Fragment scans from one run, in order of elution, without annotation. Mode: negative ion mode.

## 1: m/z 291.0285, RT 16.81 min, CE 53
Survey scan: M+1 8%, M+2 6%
above 50% of base peak: [91.9735, 179.1767, 53.8994, 59.0319]

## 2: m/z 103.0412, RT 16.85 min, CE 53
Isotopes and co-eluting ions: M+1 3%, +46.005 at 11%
above 50% of base peak: [59.0137, 103.0413]
15-50%: [73.0298, 57.0344]

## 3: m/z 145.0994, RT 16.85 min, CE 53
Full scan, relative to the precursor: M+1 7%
above 50% of base peak: [72.9713, 55.0611, 137.0470, 72.9671]

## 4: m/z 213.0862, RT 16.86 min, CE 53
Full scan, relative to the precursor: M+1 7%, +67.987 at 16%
above 50% of base peak: [145.0994]
below 15%: [93.8956, 188.0823, 161.1397, 78.9592, 119.1429]

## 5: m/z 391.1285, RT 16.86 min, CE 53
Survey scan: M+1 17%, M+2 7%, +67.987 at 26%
above 50% of base peak: [391.1279, 103.9216, 91.9757, 368.3438, 229.2711, 87.9258]

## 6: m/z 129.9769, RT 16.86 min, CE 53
above 50% of base peak: [61.9883]
15-50%: [64.5913, 106.1018, 76.3450, 52.3530, 60.5136]

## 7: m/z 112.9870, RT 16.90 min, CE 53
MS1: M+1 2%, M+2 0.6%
above 50% of base peak: [68.9958]
below 15%: [91.9755, 112.9873, 55.9569]

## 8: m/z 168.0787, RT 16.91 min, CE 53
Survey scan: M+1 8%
above 50% of base peak: [168.0786]
15-50%: [151.0527, 87.7935, 98.9012, 80.5201, 52.7513]

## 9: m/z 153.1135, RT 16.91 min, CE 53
above 50% of base peak: [153.1136]
15-50%: [115.9597, 72.0173, 58.0241, 110.8482]

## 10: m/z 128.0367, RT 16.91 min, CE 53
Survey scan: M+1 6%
above 50% of base peak: [128.0365, 99.0477]
15-50%: [83.9662, 118.8709, 62.8924, 54.9998]

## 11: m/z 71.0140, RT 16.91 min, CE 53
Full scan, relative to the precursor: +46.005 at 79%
above 50% of base peak: [71.0140]

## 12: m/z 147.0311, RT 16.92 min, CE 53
above 50% of base peak: [61.9884]
below 15%: [87.0095, 78.8966, 64.0025]

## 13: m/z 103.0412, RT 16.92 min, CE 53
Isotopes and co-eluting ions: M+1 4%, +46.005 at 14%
above 50% of base peak: [91.9746, 52.1889, 87.1316, 84.6477, 62.1903]
15-50%: [63.8821, 60.5467]

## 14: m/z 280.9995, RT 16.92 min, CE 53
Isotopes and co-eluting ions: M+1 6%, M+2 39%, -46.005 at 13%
above 50% of base peak: [91.9731, 145.0981, 214.1607, 238.0841, 141.0561]

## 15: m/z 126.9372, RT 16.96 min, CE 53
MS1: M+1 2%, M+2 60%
above 50% of base peak: [82.9465]
15-50%: [85.4013, 76.8001, 51.4530, 56.0495]

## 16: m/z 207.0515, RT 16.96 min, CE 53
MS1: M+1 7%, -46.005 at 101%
above 50% of base peak: [149.9383, 168.1038, 196.1730, 83.0871, 131.8701, 150.8119, 61.0196]

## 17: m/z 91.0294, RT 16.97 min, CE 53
above 50% of base peak: [91.0297]
15-50%: [60.3145, 58.3386, 86.6642]

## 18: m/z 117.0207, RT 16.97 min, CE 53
above 50% of base peak: [99.9268, 73.0297, 113.1310]
15-50%: [55.0451, 64.0521]

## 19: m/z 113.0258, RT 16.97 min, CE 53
above 50% of base peak: [68.9958]
15-50%: [85.0300]
below 15%: [98.2430, 83.7322, 73.9881]

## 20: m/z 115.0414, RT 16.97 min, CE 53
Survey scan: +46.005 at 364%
above 50% of base peak: [102.9211, 95.9505, 57.1095, 68.8835, 76.8698, 50.8603, 69.6170]

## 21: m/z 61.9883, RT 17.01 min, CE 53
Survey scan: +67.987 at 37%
above 50% of base peak: [61.9883]

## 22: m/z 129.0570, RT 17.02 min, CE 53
above 50% of base peak: [84.9437, 82.2297]
15-50%: [67.5301, 69.8383, 57.6482, 60.2276]

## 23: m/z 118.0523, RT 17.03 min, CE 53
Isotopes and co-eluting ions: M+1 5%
above 50% of base peak: [74.0249, 72.0092]
15-50%: [92.4572, 57.3910, 65.4555, 63.0251, 62.8646]

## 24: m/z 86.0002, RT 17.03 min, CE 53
above 50% of base peak: [86.0003, 70.2503, 79.8176, 70.5002]
15-50%: [59.6523, 62.8017]

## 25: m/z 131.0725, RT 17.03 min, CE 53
above 50% of base peak: [131.0726, 85.0664]
15-50%: [66.3849, 84.8239, 55.2113, 65.4436]

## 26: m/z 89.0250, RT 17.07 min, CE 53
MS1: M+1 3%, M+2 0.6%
above 50% of base peak: [89.0252]
below 15%: [71.0140, 87.0094]

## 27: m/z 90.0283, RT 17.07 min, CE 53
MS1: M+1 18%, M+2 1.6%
above 50% of base peak: [90.0284]
below 15%: [75.2987, 54.9423]

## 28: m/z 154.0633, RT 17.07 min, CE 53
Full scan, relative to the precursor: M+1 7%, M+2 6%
above 50% of base peak: [93.0469, 154.0632]
15-50%: [67.0302, 59.5976, 54.1057, 94.4476, 123.8098]

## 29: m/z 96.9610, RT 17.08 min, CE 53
above 50% of base peak: [96.9610]
15-50%: [79.9577, 78.9592]
below 15%: [83.6123, 70.3293, 89.4248, 62.5481, 65.5989, 59.4740]

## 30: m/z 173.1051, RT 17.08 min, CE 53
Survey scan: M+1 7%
above 50% of base peak: [154.9486, 131.0841]
15-50%: [76.9704]
below 15%: [98.8165, 66.5077, 79.7894, 60.8211, 50.8083, 57.4519, 53.5618]

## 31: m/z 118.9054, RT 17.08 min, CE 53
above 50% of base peak: [95.9827, 54.9527, 61.3221, 51.0993]

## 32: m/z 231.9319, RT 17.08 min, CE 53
above 50% of base peak: [185.3293, 146.8668, 91.9736, 108.8051, 144.4988, 66.1670, 61.2684, 57.7014]

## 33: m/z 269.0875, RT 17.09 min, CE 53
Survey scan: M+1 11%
above 50% of base peak: [91.9740, 89.0253, 99.2046]

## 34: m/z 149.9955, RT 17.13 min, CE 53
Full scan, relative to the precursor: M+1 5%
above 50% of base peak: [106.0062, 118.8131, 53.6767, 55.0860, 63.8138, 50.8050]

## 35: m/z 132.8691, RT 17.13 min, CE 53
above 50% of base peak: [132.8692]
below 15%: [125.2261, 100.6928, 100.1130, 77.8089, 93.4905, 128.5777, 58.0362, 55.7530, 80.8148]

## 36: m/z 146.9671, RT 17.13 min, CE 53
above 50% of base peak: [61.9883]
below 15%: [140.1217, 79.9003, 89.0252, 51.9203]

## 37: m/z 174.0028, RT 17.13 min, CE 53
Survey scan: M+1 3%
above 50% of base peak: [61.9882]
below 15%: [67.0667, 128.4647, 73.5283, 59.9959]

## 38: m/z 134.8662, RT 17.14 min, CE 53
above 50% of base peak: [134.8667]
below 15%: [58.3063, 52.7675, 53.6004]

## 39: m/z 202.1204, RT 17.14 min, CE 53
above 50% of base peak: [202.1207]
15-50%: [157.0982, 193.7663, 194.9790, 75.9250, 54.9952]

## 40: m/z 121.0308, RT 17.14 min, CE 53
above 50% of base peak: [121.0310]
15-50%: [108.7175, 84.3642, 74.1038]
below 15%: [52.9283]

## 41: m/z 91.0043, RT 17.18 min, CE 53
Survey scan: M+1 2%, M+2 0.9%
above 50% of base peak: [68.1050, 67.6132, 69.8214, 55.6286, 67.4492, 56.2279]

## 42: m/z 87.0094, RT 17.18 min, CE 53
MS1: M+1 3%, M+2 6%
above 50% of base peak: [87.0096]

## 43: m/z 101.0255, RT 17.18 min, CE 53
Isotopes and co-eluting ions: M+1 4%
above 50% of base peak: [73.0299]
15-50%: [96.4212, 97.5906, 59.0138, 50.1772, 54.9678]

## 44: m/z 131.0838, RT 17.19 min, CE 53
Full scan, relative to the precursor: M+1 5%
above 50% of base peak: [131.0839]
15-50%: [85.0663, 91.9775]

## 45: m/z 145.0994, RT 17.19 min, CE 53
above 50% of base peak: [145.0996]
15-50%: [110.4489, 70.6300, 135.9578, 134.2382, 51.3876]

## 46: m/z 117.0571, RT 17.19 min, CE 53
above 50% of base peak: [99.9269]
15-50%: [73.0296, 117.0570]

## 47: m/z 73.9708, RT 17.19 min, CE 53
above 50% of base peak: [73.9710, 50.8628, 57.2244, 65.1921]

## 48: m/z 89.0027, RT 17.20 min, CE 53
above 50% of base peak: [71.0138, 87.0095]
15-50%: [72.9932]

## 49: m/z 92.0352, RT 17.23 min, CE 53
above 50% of base peak: [92.0353]
below 15%: [50.5100, 65.5950, 64.8549, 53.7896]

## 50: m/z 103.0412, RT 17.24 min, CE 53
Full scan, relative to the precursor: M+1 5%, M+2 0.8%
above 50% of base peak: [59.0136, 103.0415]
15-50%: [73.0297, 57.0344]
below 15%: [56.9619]

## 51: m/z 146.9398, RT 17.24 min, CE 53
above 50% of base peak: [61.9883]
below 15%: [91.9745, 51.9757, 50.9833]

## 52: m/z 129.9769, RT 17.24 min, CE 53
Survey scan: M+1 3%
above 50% of base peak: [61.9882]
15-50%: [78.0578, 91.9766, 100.0913, 126.0373]

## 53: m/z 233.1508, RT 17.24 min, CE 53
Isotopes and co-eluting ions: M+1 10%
above 50% of base peak: [170.7971, 58.1298, 169.6057, 77.0830, 62.2826, 54.1300, 103.2228, 58.3078, 51.9455, 51.2848]

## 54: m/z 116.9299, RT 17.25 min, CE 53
above 50% of base peak: [99.9269, 73.0298]
15-50%: [116.9304]

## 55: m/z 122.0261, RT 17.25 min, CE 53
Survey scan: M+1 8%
above 50% of base peak: [94.0309, 122.0258, 91.9769, 61.9882]
15-50%: [72.0536, 52.8984]

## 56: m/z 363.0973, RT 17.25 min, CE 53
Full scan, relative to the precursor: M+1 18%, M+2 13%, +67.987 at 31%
above 50% of base peak: [168.0641, 291.1220, 70.0541, 71.0600]

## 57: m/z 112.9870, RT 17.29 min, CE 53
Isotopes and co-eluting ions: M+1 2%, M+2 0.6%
above 50% of base peak: [68.9958]
below 15%: [85.0298, 52.2741, 61.8177, 54.3637, 59.6518]

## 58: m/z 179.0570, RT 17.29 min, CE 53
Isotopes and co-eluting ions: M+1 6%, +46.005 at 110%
above 50% of base peak: [125.5571, 61.5617, 59.0138, 54.6323, 76.6366, 67.9612, 67.3418, 94.4092]

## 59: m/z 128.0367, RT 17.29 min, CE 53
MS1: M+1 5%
above 50% of base peak: [128.0364, 96.5602]
15-50%: [104.1358, 81.4484, 99.4849, 89.5977, 79.9888, 55.1879, 70.7681]

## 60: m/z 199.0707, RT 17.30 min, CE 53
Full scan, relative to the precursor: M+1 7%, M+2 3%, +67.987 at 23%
above 50% of base peak: [131.0840, 91.9724]
15-50%: [91.9775, 56.0388]

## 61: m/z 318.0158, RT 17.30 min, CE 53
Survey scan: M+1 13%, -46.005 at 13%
above 50% of base peak: [242.7076, 75.0321, 83.7227, 60.8737, 63.8876]

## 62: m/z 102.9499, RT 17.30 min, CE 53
above 50% of base peak: [59.0136]
15-50%: [73.0296, 57.0344]

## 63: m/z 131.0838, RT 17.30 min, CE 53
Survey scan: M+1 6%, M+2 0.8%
above 50% of base peak: [70.6519, 89.0671, 84.2833, 85.3920, 91.5006, 111.0566, 58.1298, 52.3223, 62.2116, 78.6483]

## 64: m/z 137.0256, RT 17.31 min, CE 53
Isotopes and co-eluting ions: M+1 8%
above 50% of base peak: [93.0354]
15-50%: [113.6709, 77.3843, 124.0293, 84.4676, 76.7358]
below 15%: [60.2599, 86.6259, 54.3163, 54.5654]

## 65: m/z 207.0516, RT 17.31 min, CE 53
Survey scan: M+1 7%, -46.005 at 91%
above 50% of base peak: [182.5561, 191.5139, 72.2611, 183.6488, 53.4834, 74.2769, 66.1511, 54.7448]

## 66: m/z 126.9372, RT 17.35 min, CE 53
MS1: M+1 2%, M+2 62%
above 50% of base peak: [82.9466]
15-50%: [67.5345, 89.2656]

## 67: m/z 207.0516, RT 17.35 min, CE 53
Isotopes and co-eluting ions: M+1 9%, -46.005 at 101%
above 50% of base peak: [87.1149, 106.0968, 87.1098, 83.9203]

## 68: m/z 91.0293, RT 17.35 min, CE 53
above 50% of base peak: [91.0296]
15-50%: [56.6513, 51.8756]

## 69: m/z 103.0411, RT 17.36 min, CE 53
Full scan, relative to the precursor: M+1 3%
above 50% of base peak: [71.4325, 80.4984, 65.7117, 72.3744, 61.8279, 50.9378, 57.3469, 54.9454]

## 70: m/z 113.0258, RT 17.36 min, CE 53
above 50% of base peak: [68.9958]
below 15%: [80.9254, 95.7669, 87.5766, 58.8443, 52.9459, 61.5950, 55.5150]

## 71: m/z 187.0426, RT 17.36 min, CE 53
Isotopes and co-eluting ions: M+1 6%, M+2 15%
above 50% of base peak: [187.0435, 115.0222]
15-50%: [139.4980, 85.1483, 51.1335, 55.8221]

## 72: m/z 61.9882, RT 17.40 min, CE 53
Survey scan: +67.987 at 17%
above 50% of base peak: [61.9883]

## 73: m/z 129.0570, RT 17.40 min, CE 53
above 50% of base peak: [84.9435]
15-50%: [80.3841, 67.3214, 70.2315, 52.9839, 61.6775, 54.2827]

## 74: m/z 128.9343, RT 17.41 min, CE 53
above 50% of base peak: [84.9436, 97.0036, 56.0232, 61.0887]

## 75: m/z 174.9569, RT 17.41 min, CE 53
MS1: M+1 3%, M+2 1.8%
above 50% of base peak: [146.9624, 118.9675, 90.9722]
15-50%: [61.9884, 114.0793, 66.0365]

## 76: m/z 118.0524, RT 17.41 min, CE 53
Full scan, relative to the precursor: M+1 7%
above 50% of base peak: [74.0250]
15-50%: [94.9629, 91.9770, 100.9273]

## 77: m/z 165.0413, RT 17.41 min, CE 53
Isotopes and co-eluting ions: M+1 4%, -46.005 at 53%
above 50% of base peak: [143.8228, 91.9750, 132.9332, 75.0086, 146.9968, 74.0671]

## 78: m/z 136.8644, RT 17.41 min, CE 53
above 50% of base peak: [93.0356, 136.8641]
15-50%: [81.9688]

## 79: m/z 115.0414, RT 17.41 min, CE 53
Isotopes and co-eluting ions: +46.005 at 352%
above 50% of base peak: [63.7058, 94.8220, 96.5026, 63.8188]

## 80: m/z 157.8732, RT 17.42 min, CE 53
above 50% of base peak: [57.9756]
15-50%: [152.0218, 57.5911, 76.3288, 54.7960, 96.8816, 56.2964]

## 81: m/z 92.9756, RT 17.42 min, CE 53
above 50% of base peak: [54.2077, 53.4156, 51.1902]

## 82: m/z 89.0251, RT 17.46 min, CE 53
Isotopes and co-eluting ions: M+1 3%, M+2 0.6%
above 50% of base peak: [89.0251]
below 15%: [71.0140, 87.0094]

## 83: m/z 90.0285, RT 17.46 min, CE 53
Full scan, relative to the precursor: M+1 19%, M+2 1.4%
above 50% of base peak: [90.0286]
below 15%: [53.4645]

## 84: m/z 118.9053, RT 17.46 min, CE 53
above 50% of base peak: [59.0134, 60.9558, 63.1540]

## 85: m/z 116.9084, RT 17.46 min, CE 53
above 50% of base peak: [99.9267]
15-50%: [56.6915, 58.9893, 67.2967]

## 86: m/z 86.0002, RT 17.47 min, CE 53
above 50% of base peak: [86.0004]
15-50%: [73.6034]

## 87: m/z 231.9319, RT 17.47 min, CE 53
above 50% of base peak: [158.2970, 110.8540, 177.9051, 159.7750, 57.2977, 69.0556]

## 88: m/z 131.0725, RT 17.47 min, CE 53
above 50% of base peak: [131.0739, 91.9752, 66.9825, 68.8804, 65.8825]

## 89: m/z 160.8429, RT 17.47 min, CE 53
above 50% of base peak: [73.0298, 59.0137]
15-50%: [88.9431, 75.6188, 130.4309]

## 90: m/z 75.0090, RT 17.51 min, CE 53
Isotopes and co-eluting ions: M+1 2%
above 50% of base peak: [75.0090]
below 15%: [55.2834, 51.3266, 56.1309]

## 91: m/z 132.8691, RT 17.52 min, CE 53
above 50% of base peak: [132.8690]
below 15%: [65.4184, 69.5230, 65.1418, 50.5446]

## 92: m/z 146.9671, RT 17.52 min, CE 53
above 50% of base peak: [61.9883]
below 15%: [89.0251, 102.9496, 87.9258, 135.8474, 106.9667]

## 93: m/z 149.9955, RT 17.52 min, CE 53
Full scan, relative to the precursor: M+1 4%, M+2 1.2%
above 50% of base peak: [149.9960]
15-50%: [63.7322, 79.3485, 91.8257, 53.3390, 53.3997, 67.5981, 64.8956, 62.0663, 59.1832]

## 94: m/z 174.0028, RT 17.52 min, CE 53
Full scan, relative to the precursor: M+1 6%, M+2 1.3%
above 50% of base peak: [61.9883]
below 15%: [76.6213, 147.1707, 69.2628, 166.1239, 74.6510, 147.2964, 62.3804, 63.6153, 50.0920]

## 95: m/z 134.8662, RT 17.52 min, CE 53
above 50% of base peak: [134.8667]
below 15%: [125.7370, 118.4433, 69.8323, 126.4962, 54.3345]

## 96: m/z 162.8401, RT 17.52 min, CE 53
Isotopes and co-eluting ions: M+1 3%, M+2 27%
above 50% of base peak: [162.8400, 76.9179, 77.9123, 112.5157, 66.4532, 76.8636, 62.7094, 73.4639, 63.6495, 52.1307]

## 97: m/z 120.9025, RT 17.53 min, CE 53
above 50% of base peak: [101.3954, 99.6193, 95.0143, 91.7530, 104.4313]

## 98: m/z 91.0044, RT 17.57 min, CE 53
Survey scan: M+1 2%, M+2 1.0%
above 50% of base peak: [56.7396, 57.6124, 59.3533, 54.7060]

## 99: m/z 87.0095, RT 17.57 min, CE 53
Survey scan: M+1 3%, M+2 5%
above 50% of base peak: [87.0096]
15-50%: [50.4907, 75.4408, 57.3736, 62.8982, 50.3923, 71.7299]

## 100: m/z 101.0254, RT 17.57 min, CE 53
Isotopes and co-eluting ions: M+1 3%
above 50% of base peak: [73.0296, 101.0255]
15-50%: [56.6716]

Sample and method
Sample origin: Rattus norvegicus
Instrument: Thermo Q Exactive Orbitrap
Material: serum
Time: 3 weeks treatment
Treatment: vehicle (saline)
Health: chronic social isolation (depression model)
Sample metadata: group: Chronic social isolation; chromatography: HILIC; SeQuant ZIC-HILIC (150 x 2.1mm,5um)
Data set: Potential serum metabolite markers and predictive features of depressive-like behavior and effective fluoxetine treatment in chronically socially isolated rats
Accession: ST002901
